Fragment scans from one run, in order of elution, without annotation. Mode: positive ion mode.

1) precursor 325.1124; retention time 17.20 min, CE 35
117.034 1
126.885 3
144.899 3
162.811 6
184.131 3
212.128 2
213.234 2
259.194 1
268.194 59
269.143 100
271.157 2
289.067 9
307.128 6

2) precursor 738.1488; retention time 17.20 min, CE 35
387.263 5
395.777 2
396.490 3
438.132 7
456.183 100
539.498 1
619.072 2
678.914 15
719.605 17
720.445 3

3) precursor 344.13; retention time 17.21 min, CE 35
144.820 6
163.007 6
182.015 8
325.724 100

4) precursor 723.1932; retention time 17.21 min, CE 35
383.017 100
645.079 55

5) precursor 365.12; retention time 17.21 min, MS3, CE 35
185.099 24
202.971 15
204.425 3
305.174 100
306.073 27
347.142 86
348.170 4

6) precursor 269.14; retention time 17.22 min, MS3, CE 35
185.097 3
212.284 36
213.159 100
226.201 2
248.639 4
253.202 8

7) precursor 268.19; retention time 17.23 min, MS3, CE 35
184.164 2
195.963 1
212.071 100
213.196 15
252.260 2

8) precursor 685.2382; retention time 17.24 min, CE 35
324.928 25
341.025 2
342.875 61
356.321 3
486.860 13
504.673 7
630.969 17
648.855 11
666.924 100
668.466 2

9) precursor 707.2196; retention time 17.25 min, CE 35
365.183 100

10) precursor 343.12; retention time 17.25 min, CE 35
162.942 8
181.058 4
288.849 1
306.301 3
307.147 2
316.905 1
324.916 100

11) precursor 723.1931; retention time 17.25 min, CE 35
381.121 100
381.740 2
625.110 9
672.775 19

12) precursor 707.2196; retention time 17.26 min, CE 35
305.098 1
347.436 2
365.178 100
366.237 61

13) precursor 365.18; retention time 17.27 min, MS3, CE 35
184.983 3
203.066 9
245.160 3
275.271 1
305.182 100
317.026 2
335.230 5
347.244 77

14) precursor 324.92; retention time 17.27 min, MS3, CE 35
162.906 100
175.383 35

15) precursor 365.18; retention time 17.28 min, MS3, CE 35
275.117 20
305.215 82
345.785 15
347.209 100
348.314 27

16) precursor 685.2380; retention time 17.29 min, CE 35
342.709 66
483.077 85
504.752 15
523.235 32
666.974 100

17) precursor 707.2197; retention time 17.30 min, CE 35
365.226 100

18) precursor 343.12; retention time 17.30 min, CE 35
162.946 6
270.958 3
288.225 2
306.167 5
306.913 1
324.817 100

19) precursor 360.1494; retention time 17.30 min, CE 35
307.147 1
324.898 9
342.405 13
343.045 100

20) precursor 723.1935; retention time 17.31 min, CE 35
381.223 100
522.403 12
552.212 7
625.308 10

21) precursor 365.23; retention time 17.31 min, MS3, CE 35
185.027 3
203.096 25
245.451 1
275.131 3
305.208 100
317.079 2
335.171 7
347.250 71

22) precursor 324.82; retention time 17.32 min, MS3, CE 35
103.291 100
162.641 14
271.311 76

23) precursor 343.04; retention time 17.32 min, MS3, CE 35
163.145 100
219.971 55
324.816 66

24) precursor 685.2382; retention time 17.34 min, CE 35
325.131 23
343.097 60
486.929 45
647.841 4
648.973 36
666.179 24
666.969 100

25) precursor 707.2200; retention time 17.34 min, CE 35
365.171 100

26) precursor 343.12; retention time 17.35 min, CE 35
144.955 2
162.858 10
289.083 1
306.667 4
324.939 100

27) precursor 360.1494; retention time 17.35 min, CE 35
286.018 1
324.940 12
342.386 12
343.049 100

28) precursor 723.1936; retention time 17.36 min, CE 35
381.077 100

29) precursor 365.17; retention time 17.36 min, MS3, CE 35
185.050 5
203.107 21
245.043 5
287.454 3
305.168 100
335.146 5
347.125 65

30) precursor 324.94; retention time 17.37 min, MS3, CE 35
163.033 100
270.852 36
275.475 37

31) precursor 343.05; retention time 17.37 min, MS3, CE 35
324.857 100

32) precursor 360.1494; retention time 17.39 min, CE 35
315.176 1
324.858 4
343.054 100

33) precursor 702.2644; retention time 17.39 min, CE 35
642.014 100

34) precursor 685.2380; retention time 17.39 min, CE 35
325.988 22
342.839 22
343.838 22
486.901 42
649.638 31
668.200 100

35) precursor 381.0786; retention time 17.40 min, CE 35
225.177 60
274.968 88
317.253 100

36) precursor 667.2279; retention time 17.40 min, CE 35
254.101 48
325.140 34
487.162 9
505.011 25
570.528 100

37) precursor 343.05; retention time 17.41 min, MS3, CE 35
282.911 10
289.054 7
324.855 100

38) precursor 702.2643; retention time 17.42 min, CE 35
499.145 100

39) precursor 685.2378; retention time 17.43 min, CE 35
325.963 100
344.281 18
429.969 41
614.459 22
650.019 67
667.993 62

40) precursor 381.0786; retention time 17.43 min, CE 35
340.060 100
364.049 28

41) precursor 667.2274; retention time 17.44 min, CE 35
305.183 6
325.028 26
342.985 13
451.245 6
485.840 5
486.737 100
487.430 2
505.004 11
569.813 25
648.701 40
649.337 8

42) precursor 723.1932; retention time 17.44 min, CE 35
381.167 93
382.121 54
544.105 94
582.785 100

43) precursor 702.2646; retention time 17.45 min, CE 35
548.919 100

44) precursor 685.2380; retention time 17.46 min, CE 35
325.047 69
326.062 39
343.110 33
343.852 34
487.799 8
494.028 62
505.425 12
648.872 17
649.868 8
666.494 12
667.257 17
668.159 100
669.017 14

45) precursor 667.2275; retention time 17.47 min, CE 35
343.078 34
486.904 20
504.736 40
612.911 12
649.051 100

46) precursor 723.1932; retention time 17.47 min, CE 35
319.311 100
381.355 57
483.321 76
673.759 18

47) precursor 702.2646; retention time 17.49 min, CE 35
532.067 100

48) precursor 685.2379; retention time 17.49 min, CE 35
246.065 82
314.848 27
342.913 26
344.894 12
471.310 100
494.957 71
546.611 43

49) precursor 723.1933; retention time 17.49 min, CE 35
381.188 100
382.187 8
535.219 13
552.836 34
603.635 18
671.497 12
689.264 13

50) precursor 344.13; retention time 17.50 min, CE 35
162.884 15
163.893 18
229.860 35
290.355 5
325.845 100

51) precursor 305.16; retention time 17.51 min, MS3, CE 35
106.966 5
245.183 100
275.112 4

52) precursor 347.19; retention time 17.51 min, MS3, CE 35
185.096 51
203.148 21
317.155 100

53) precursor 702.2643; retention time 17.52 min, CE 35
498.747 100

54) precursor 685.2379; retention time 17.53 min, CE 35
290.721 22
484.253 14
507.232 28
548.454 45
651.236 14
669.169 100

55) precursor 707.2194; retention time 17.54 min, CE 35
283.121 3
289.018 2
331.011 9
349.157 8
365.208 24
366.173 5
367.125 15
385.265 7
403.043 2
463.123 18
469.035 3
481.159 3
492.901 8
511.101 24
529.109 27
547.166 12
601.248 4
631.197 4
649.319 48
655.228 6
673.114 52
691.211 100

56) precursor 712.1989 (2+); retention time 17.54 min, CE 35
365.039 45
619.024 47
678.937 17
739.261 85
1216.173 100

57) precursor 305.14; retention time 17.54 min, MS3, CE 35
185.108 2
215.076 1
245.140 100
275.101 4

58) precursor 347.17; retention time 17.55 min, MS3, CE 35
185.051 52
203.022 100

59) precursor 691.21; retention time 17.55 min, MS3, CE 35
282.997 30
284.679 5
331.219 15
349.053 12
366.915 39
438.965 23
463.053 16
475.052 58
493.341 17
511.209 100
529.231 29
547.299 40
630.689 4
645.048 3
655.145 85
672.777 72

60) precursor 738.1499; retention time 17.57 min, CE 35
395.909 11
456.086 100
619.212 17
660.599 3
678.837 17
720.016 8
720.623 10

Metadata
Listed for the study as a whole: food metagenome, blank sample
Acquired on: LTQ-FT (Thermo Fisher Scientific)
Sample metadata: organism: food metagenome; food: Liquid milk
Project: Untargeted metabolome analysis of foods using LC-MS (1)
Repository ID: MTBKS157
